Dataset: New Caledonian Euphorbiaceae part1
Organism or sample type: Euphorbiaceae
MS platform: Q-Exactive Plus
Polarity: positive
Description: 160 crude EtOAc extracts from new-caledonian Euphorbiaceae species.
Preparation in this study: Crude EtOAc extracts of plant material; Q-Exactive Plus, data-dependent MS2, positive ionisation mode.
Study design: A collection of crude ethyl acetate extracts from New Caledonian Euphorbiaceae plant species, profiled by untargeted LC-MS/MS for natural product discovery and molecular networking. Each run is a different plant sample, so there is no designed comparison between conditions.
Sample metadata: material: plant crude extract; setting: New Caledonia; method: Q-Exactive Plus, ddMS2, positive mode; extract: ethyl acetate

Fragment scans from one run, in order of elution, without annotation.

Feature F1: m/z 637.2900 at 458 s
447.2122 7
448.2198 12
475.2076 13
476.2150 18
477.2191 6
488.2162 10
502.2329 5
520.2418 6
548.2795 34
549.2803 12
575.2656 7
576.2684 100
577.2714 44
608.2966 10

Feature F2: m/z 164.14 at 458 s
72.9377 17
90.9481 6
107.0859 5
113.9639 60
131.9743 15
164.1433 100

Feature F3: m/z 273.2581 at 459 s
69.0705 43
81.0704 100
93.0704 36
95.0860 100
107.0859 63
109.1015 85
121.1013 62
123.1170 46
135.1169 42
147.1169 33
149.1325 71
161.1325 47
163.1481 82
273.2575 47

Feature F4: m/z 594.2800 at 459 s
460.2246 10
461.2318 15
462.2359 6
505.2187 5
533.2552 100
534.2582 63
535.2612 6
594.2794 23

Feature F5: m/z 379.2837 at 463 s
57.0705 5
93.0701 17
95.0859 5
105.0700 6
107.0857 41
109.1016 5
121.0650 11
133.1011 51
135.1167 25
151.1118 5
161.0959 51
179.1064 100
180.1096 5
197.1169 7

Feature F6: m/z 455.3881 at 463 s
64.0161 33
69.0704 50
81.0703 57
83.0861 31
95.0859 89
97.1015 52
107.0858 64
109.1014 100
121.1012 59
123.1169 64
133.1011 32
135.1168 59
147.1165 33
149.1323 40

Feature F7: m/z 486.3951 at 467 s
63.9529 26
81.0705 27
93.0704 22
95.0860 44
107.0859 43
109.1015 54
121.1014 46
123.1170 40
133.1013 27
135.1169 29
147.1168 23
149.1326 100
161.1325 30
163.1480 27

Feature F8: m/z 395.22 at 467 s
81.0704 4
95.0860 5
98.0969 100
116.9723 7
145.0160 5
158.9951 8
173.0110 11
174.9900 14
177.0059 8
182.1542 17
185.0113 5
189.0056 15
203.0215 5
311.1175 52

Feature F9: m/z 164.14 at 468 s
72.9378 20
90.9482 6
113.9640 75
131.9744 17
164.1435 100

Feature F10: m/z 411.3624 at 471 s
69.0705 24
81.0704 64
95.0859 100
107.0858 27
109.1014 52
119.0857 20
121.1014 29
123.1170 33
133.1013 19
135.1169 27
137.1325 78
147.1167 20
149.1325 27
161.1323 17

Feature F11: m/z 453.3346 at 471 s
69.0705 51
81.0704 72
83.0861 44
95.0859 100
107.0859 66
109.1015 95
121.1013 79
123.1170 61
133.1012 46
135.1170 48
147.1169 51
187.0366 66
327.0796 44
453.3298 46

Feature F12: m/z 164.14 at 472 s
72.9377 20
90.9482 7
113.9640 76
131.9743 18
164.1434 100

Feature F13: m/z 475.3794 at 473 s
81.0705 28
83.0862 26
95.0860 57
99.0809 27
107.0860 36
109.1016 56
121.1016 34
123.1171 28
127.0756 57
129.0913 44
133.1014 40
137.0963 31
147.1169 27
155.1067 100

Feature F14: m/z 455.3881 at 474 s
69.0706 40
81.0704 52
83.0860 29
95.0860 100
107.0859 63
109.1015 75
119.0858 28
121.1014 61
123.1171 67
133.1013 35
135.1170 50
147.1170 35
149.1326 39
161.1327 40

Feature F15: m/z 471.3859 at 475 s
69.0706 75
81.0705 62
83.0862 55
95.0861 100
97.1018 51
107.0861 79
109.1017 97
121.1016 83
123.1172 75
133.1014 46
135.1171 58
147.1171 53
149.1328 52
161.1330 51

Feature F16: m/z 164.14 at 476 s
72.9378 16
90.9482 5
113.9640 59
131.9744 12
164.1436 100

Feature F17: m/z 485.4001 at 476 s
69.0706 32
81.0705 23
95.0861 31
97.0654 21
97.1016 23
107.0859 27
109.1016 29
121.1015 100
123.1171 36
135.1170 47
139.1119 39
147.1170 19
149.1326 21
163.1119 21

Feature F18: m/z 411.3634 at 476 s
69.0706 60
81.0705 83
83.0862 38
93.0704 38
95.0860 100
107.0860 47
109.1016 66
121.1015 61
123.1172 43
145.1014 50
147.1170 50
157.1013 55
159.1171 51
175.1120 58

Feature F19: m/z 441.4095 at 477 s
69.0705 43
81.0703 61
83.0860 31
95.0859 100
97.1015 36
107.0858 59
109.1014 96
121.1013 56
123.1169 59
135.1168 59
147.1168 36
149.1324 48
161.1324 35
163.1481 39

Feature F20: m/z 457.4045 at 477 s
69.0705 44
81.0703 54
83.0860 33
93.0703 30
95.0859 98
97.1015 32
107.0858 59
109.1014 100
121.1013 56
123.1169 68
135.1169 45
149.1325 49
161.1325 23
163.1480 29

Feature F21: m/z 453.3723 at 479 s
69.0705 41
81.0703 62
83.0860 36
93.0702 42
95.0859 100
107.0858 57
109.1014 76
119.0856 37
121.1012 72
123.1169 65
133.1012 47
135.1167 47
147.1167 54
161.1323 40

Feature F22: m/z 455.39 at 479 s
69.0704 48
81.0703 59
83.0859 35
95.0858 100
97.1015 39
107.0857 63
109.1013 84
121.1012 62
123.1168 62
133.1011 32
135.1167 51
147.1167 35
149.1324 34
161.1321 32

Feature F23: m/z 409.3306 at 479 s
57.0705 100
69.0704 28
71.0860 79
81.0703 27
85.1015 51
95.0858 35
107.0856 21
109.1014 31
121.1012 21
151.0752 36
163.0752 22
165.0908 31
177.0907 35
191.1063 22

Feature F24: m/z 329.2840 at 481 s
69.0706 45
81.0705 61
95.0861 100
107.0860 44
109.0653 34
109.1017 88
119.0860 37
121.1015 50
123.1173 44
133.1014 33
135.1170 39
147.1170 31
149.1326 38
161.1325 41

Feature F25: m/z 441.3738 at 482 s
63.9277 49
69.0706 60
81.0706 61
83.0861 41
95.0861 94
97.1016 46
107.0860 78
109.1016 89
121.1015 100
123.1171 96
135.1172 54
147.1171 42
149.1327 83
161.1325 53

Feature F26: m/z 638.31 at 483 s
459.2136 6
473.2345 23
474.2385 11
485.2355 12
486.2470 7
503.2457 9
515.2440 6
531.2326 8
549.2889 8
559.2723 100
560.2755 67
561.2792 6
587.2668 20
588.2700 14

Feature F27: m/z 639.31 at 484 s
460.2177 6
473.2331 7
474.2379 23
475.2426 7
486.2397 12
504.2504 8
516.2479 6
532.2488 7
550.2925 8
559.2722 9
560.2754 100
561.2783 44
588.2697 22
589.2733 10

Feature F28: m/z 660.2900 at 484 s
537.2263 36
538.2302 26
540.2114 17
583.2686 16
599.2636 100
600.2674 93
601.2742 19
609.2484 16
610.2516 16
627.2586 42
628.2615 36
641.2744 28
642.2781 27
660.2888 29

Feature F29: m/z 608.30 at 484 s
447.2159 5
459.2179 4
460.2244 14
461.2323 21
462.2368 11
473.2354 4
505.2198 4
547.2715 100
548.2745 85
549.2772 10
576.2703 4
608.2958 50

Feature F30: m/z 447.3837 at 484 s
57.0706 53
69.0706 59
71.0862 48
81.0705 25
83.0862 44
85.1017 27
95.0860 24
97.1017 33
111.1172 24
137.0598 80
139.0755 100
151.0756 47
165.0914 33
191.1064 21

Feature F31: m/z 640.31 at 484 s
461.2210 6
474.2347 10
475.2392 17
487.2416 10
505.2501 7
517.2495 6
533.2499 6
551.2928 7
559.2692 7
560.2735 16
561.2761 100
562.2787 27
589.2702 21
590.2734 7

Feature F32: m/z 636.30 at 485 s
459.2143 7
473.2326 19
485.2327 9
499.2116 5
503.2433 9
515.2432 5
531.2402 6
549.2859 9
559.2693 100
587.2639 21
619.2897 5

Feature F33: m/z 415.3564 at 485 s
69.0703 66
81.0702 71
83.0858 84
93.0701 62
95.0857 100
107.0856 79
109.1012 90
119.0854 56
121.1010 77
123.1167 82
133.1008 70
137.1321 52
147.1164 54
173.1320 50

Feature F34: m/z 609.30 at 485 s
460.2211 7
461.2282 14
462.2348 18
547.2708 7
548.2726 100
549.2758 37
609.2964 23

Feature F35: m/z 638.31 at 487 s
459.2142 7
473.2339 23
474.2373 11
485.2350 10
486.2372 6
503.2441 8
515.2435 6
531.2437 7
549.2875 8
559.2717 100
560.2750 68
561.2787 7
587.2660 21
588.2698 14

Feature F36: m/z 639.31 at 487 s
60.0451 7
283.2628 15
311.2946 12
473.2307 7
474.2372 20
475.2422 6
486.2389 10
504.2480 8
550.2908 7
559.2710 9
560.2746 100
561.2778 39
588.2684 20
589.2721 9

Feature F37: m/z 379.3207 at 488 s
71.0862 100
79.0548 38
81.0705 60
93.0703 65
95.0860 52
99.0809 61
107.0859 46
119.0859 28
121.1014 50
133.1012 31
135.1169 53
151.1120 31
161.1326 35
179.1432 83

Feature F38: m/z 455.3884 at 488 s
69.0705 38
81.0704 62
83.0859 30
93.0702 32
95.0858 100
107.0857 70
109.1014 97
119.0857 31
121.1012 56
123.1168 59
133.1012 35
135.1168 41
147.1170 40
161.1323 32

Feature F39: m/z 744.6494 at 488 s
57.0706 17
60.0450 68
71.0861 13
74.0606 100
81.0704 18
89.0601 25
95.0859 20
107.0860 11
109.1013 13
121.1012 12
280.2635 18
298.2738 16
708.6298 21
744.6524 12

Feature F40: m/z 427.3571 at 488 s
69.0704 24
81.0703 31
95.0858 100
97.1014 23
107.0857 33
109.1013 93
121.1012 44
123.1168 32
133.1011 24
135.1167 37
147.1166 37
149.1322 38
165.0909 31
205.1949 44

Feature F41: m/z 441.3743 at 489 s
81.0704 28
83.0860 19
95.0859 47
107.0858 33
109.1014 100
121.1014 32
123.1168 22
127.1119 22
133.1011 23
135.1167 37
147.1167 21
149.1324 23
161.1323 18
203.1792 17

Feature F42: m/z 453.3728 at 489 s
69.0705 47
81.0704 62
93.0703 31
95.0859 100
107.0858 54
109.1014 92
121.1014 57
123.1168 42
133.1013 38
135.1169 41
147.1167 34
159.1169 36
161.1326 34
187.0365 51

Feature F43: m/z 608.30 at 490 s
81.0683 4
177.0517 8
460.2239 11
461.2324 20
462.2369 9
547.2706 100
548.2739 86
549.2767 8
608.2958 20

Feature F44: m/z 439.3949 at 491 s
69.0707 28
81.0706 49
83.0862 21
93.0705 21
95.0862 80
107.0861 50
109.1017 100
121.1016 42
123.1172 50
133.1015 23
135.1172 39
147.1171 27
149.1329 38
163.1485 31

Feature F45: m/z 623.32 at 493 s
460.2231 6
461.2306 14
462.2375 17
474.2392 6
534.2568 13
535.2603 4
561.2903 7
562.2914 100
563.2943 39
594.2779 10
623.3152 17

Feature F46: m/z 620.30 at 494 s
459.2185 6
460.2262 8
461.2350 14
473.2354 5
533.2533 11
561.2878 100
593.2751 10

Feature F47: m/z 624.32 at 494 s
461.2290 9
462.2353 15
463.2409 14
475.2428 4
535.2602 12
561.2886 5
562.2922 14
563.2943 100
564.2971 30
595.2814 10
624.3180 15

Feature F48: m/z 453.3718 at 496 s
69.0704 20
83.0860 15
95.0858 20
107.0857 14
109.1014 22
119.0857 12
121.0649 27
121.1012 14
123.1168 12
149.0960 15
161.1325 12
259.1691 24
315.2681 19
453.3729 100

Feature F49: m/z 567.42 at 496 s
81.0704 42
93.0703 54
95.0495 54
95.0859 37
105.0701 49
107.0858 58
109.1014 39
119.0856 100
121.1013 60
133.1012 79
145.1011 93
157.1011 58
159.1167 48
171.1167 39

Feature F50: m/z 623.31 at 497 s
460.2216 6
461.2295 12
462.2356 15
463.2392 4
474.2381 5
534.2546 13
561.2878 7
562.2892 100
563.2922 36
594.2766 10
623.3130 16

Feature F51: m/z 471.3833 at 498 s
69.0705 39
81.0703 60
95.0859 100
97.1014 31
107.0858 51
109.1013 70
121.1013 64
123.1169 37
133.1013 40
135.1168 41
147.1165 38
149.1323 34
161.1324 33
203.1795 31

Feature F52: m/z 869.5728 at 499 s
459.2183 10
460.2240 7
519.2394 5
533.2546 96
534.2566 20
592.2676 26
593.2754 100
594.2784 20

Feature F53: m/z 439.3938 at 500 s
69.0705 33
81.0703 54
93.0703 26
95.0859 87
107.0858 59
109.1014 100
121.1013 52
123.1170 49
133.1012 30
135.1169 46
147.1167 34
149.1325 48
161.1323 28
163.1478 28

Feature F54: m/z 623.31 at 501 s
460.2216 4
461.2296 10
462.2360 15
534.2534 10
561.2878 7
562.2896 100
563.2925 35
594.2907 4
623.3135 5

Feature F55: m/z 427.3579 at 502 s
69.0705 69
71.0861 54
81.0704 73
95.0860 100
107.0858 55
109.1015 69
121.1014 50
123.1170 50
135.1167 46
145.1011 59
147.1170 67
159.1168 62
161.1325 49
381.3519 53

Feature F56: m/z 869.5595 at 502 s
459.2175 12
460.2226 7
461.2310 4
519.2386 5
533.2549 100
534.2580 21
592.2683 30
593.2758 99
594.2795 23

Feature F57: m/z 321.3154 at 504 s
55.0550 38
57.0706 37
67.0549 31
69.0705 100
71.0862 22
81.0705 63
83.0861 86
95.0860 70
97.1016 69
109.1015 43
111.1171 29
121.1014 26
123.1171 18
135.1169 25

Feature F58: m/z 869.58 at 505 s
187.0371 7
459.2185 12
460.2232 7
519.2377 5
533.2557 98
534.2585 20
592.2687 26
593.2769 100
594.2814 20
869.5887 15

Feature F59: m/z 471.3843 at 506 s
69.0706 44
81.0705 57
83.0861 36
93.0704 34
95.0861 98
107.0861 64
109.1016 100
121.1014 76
123.1172 66
133.1016 42
135.1169 65
147.1169 43
149.1326 49
161.1326 34

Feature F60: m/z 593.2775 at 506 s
311.2952 7
420.2322 5
421.2392 5
503.2449 100
504.2479 18
549.2871 29
550.2894 7
565.2819 7
593.2791 6

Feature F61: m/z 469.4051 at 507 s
55.0550 38
69.0706 61
81.0705 67
83.0861 49
95.0861 100
97.1017 82
107.0860 71
109.1016 99
121.1016 75
123.1171 71
133.1013 38
135.1170 56
147.1170 43
149.1327 50

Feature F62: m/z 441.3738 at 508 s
69.0705 42
81.0704 60
83.0861 40
95.0860 86
107.0859 70
109.1015 88
121.1015 100
123.1171 82
133.1013 33
135.1169 51
137.1326 34
147.1171 38
149.1326 65
161.1325 36

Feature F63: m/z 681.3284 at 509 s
311.2941 6
503.2439 94
504.2478 14
549.2860 52
550.2885 9
565.2850 4
575.2647 11
576.2712 6
593.2759 100
594.2780 20
607.2909 7

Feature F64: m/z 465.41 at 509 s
69.0706 50
81.0706 83
93.0705 45
95.0861 100
107.0861 60
109.1017 91
119.0860 43
121.1014 64
123.1172 49
133.1013 45
135.1171 47
147.1168 50
161.1326 50
173.1327 40

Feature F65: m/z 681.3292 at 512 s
81.0703 5
95.0856 5
311.2932 6
479.2412 4
503.2441 81
504.2500 16
549.2853 39
550.2914 7
593.2762 100
594.2792 19

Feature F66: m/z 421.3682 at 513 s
57.0706 35
69.0705 49
71.0861 26
81.0704 37
83.0861 37
95.0859 42
97.1016 27
109.1015 25
139.0753 100
141.0545 21
181.1222 19
195.1380 20
207.1380 24
403.3564 30

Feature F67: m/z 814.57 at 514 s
447.2172 4
461.2338 8
462.2386 5
507.2784 8
534.2629 22
535.2704 100
536.2739 46
537.2764 4

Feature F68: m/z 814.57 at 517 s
447.2177 5
461.2329 8
462.2381 5
507.2773 8
508.2786 4
534.2626 24
535.2699 100
536.2736 50
537.2770 4

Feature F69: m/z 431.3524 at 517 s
57.0705 44
69.0704 16
71.0861 23
81.0701 13
83.0859 15
85.1016 17
95.0858 14
151.0751 41
165.0544 15
165.0910 37
167.0702 100
189.0907 13
207.1017 13
311.2942 34

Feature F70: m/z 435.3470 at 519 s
93.0703 16
105.0703 5
107.0858 37
121.0649 10
133.1012 47
135.1168 17
161.0960 44
179.1066 100
180.1099 5
197.1170 4

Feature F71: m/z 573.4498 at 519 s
121.0650 12
317.2085 100
318.2114 11

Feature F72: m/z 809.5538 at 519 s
64.0166 7
96.0186 6
97.0263 11
113.0210 5
147.0414 13
156.0391 69
169.0470 27
183.0626 5
240.1329 12
253.1411 5
262.2524 6
364.1852 100
365.1880 11
809.5504 22

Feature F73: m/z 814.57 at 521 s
447.2166 4
461.2336 9
462.2377 6
507.2790 9
534.2632 26
535.2706 100
536.2741 50
537.2768 5

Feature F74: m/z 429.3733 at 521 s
57.0706 24
69.0705 12
71.0862 22
81.0705 19
85.1017 12
95.0860 20
109.1016 12
149.0962 15
163.1118 20
165.0911 100
175.1118 15
177.0911 14
191.1068 13
205.1225 14

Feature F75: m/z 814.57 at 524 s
447.2178 5
461.2327 7
462.2372 6
507.2778 8
508.2805 4
534.2625 23
535.2698 100
536.2733 47
537.2757 5

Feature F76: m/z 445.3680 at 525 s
57.0706 81
69.0705 89
71.0861 54
81.0704 65
83.0860 83
93.0702 30
95.0858 68
97.1016 56
109.1017 31
111.1173 30
137.0597 52
139.0754 100
165.0911 51
179.0704 38

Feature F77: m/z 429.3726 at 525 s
57.0707 26
69.0705 19
71.0862 21
81.0705 19
83.0862 14
85.1017 11
95.0860 18
109.1016 13
163.1119 14
165.0912 100
167.0702 11
177.0914 18
191.1070 16
205.1222 14

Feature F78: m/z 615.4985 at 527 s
67.0550 51
69.0705 46
81.0705 80
83.0861 33
89.0603 100
93.0705 47
95.0860 81
107.0858 46
109.1016 51
119.0859 40
121.1013 58
135.1171 39
145.1011 37
147.1171 33

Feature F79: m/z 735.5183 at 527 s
134.0342 4
147.0416 80
236.1494 8
290.1488 100
291.1525 8
468.3574 5
717.5070 6
735.5161 23

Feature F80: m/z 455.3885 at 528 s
69.0705 51
81.0704 57
83.0861 41
95.0859 100
97.1015 40
107.0858 54
109.1015 80
121.1014 55
123.1169 89
133.1013 31
135.1172 43
147.1170 30
149.1326 34
161.1324 40

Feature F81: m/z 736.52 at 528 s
101.0714 4
134.0342 4
147.0417 88
148.0448 6
236.1492 7
290.1489 100
291.1524 19
736.5200 13

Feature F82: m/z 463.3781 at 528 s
57.0707 65
69.0706 66
71.0498 45
71.0862 46
81.0704 45
83.0861 51
85.1019 40
95.0860 47
97.1017 39
125.0600 100
127.0392 59
137.0598 69
165.0912 43
177.0911 39

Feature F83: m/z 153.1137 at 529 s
64.0964 17
68.0502 9
70.0658 13
71.0612 8
85.0766 18
95.0609 22
97.0763 7
109.0763 10
110.0719 23
111.0801 20
111.0919 31
112.0875 73
136.0871 46
153.1135 100

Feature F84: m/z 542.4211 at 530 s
57.0705 5
69.0704 5
70.0658 69
81.0704 4
107.0858 5
109.1014 4
112.0759 11
114.0553 9
124.0759 14
135.0805 13
417.3733 4
514.4260 100
515.4301 19
542.4202 24

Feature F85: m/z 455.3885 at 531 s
69.0705 52
81.0704 54
83.0860 33
95.0859 100
97.1017 37
107.0859 58
109.1015 91
121.1012 60
123.1169 81
133.1015 37
135.1170 46
147.1168 33
149.1327 43
161.1322 35

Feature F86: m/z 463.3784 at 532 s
57.0706 40
69.0706 41
71.0861 27
83.0861 28
97.1015 21
137.0597 26
139.0754 46
165.0544 23
177.0910 100
179.0705 20
193.0858 14
403.3580 19
417.3733 14
445.3665 33

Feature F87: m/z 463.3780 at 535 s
57.0706 49
69.0704 56
71.0860 38
81.0704 26
83.0859 38
95.0860 21
97.1017 28
137.0596 33
139.0753 57
151.0751 19
165.0546 20
177.0909 100
179.0701 25
445.3687 35

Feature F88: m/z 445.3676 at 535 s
57.0707 53
69.0705 72
71.0862 36
81.0705 42
83.0861 59
95.0860 42
97.1016 42
107.0859 24
109.1016 27
111.1172 21
135.1170 20
139.0755 100
165.0551 24
165.0910 29

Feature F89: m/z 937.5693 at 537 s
499.2329 11
527.2686 14
533.2201 16
537.2507 68
538.2537 17
541.2455 14
555.2615 35
571.2560 86
572.2630 100
573.2667 16
581.2397 25
599.2505 77
600.2542 18
641.2607 14

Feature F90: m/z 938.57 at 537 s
527.2704 11
537.2509 55
538.2540 28
541.2442 12
555.2603 30
556.2648 16
571.2559 68
572.2620 100
573.2665 39
581.2401 17
582.2450 12
599.2511 58
600.2538 33
641.2590 12

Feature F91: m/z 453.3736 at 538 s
69.0706 39
81.0705 58
89.0603 42
95.0861 100
107.0859 54
109.1017 78
119.0858 36
121.1015 60
123.1173 51
133.1014 36
135.1172 55
147.1169 42
149.1327 37
173.1328 48
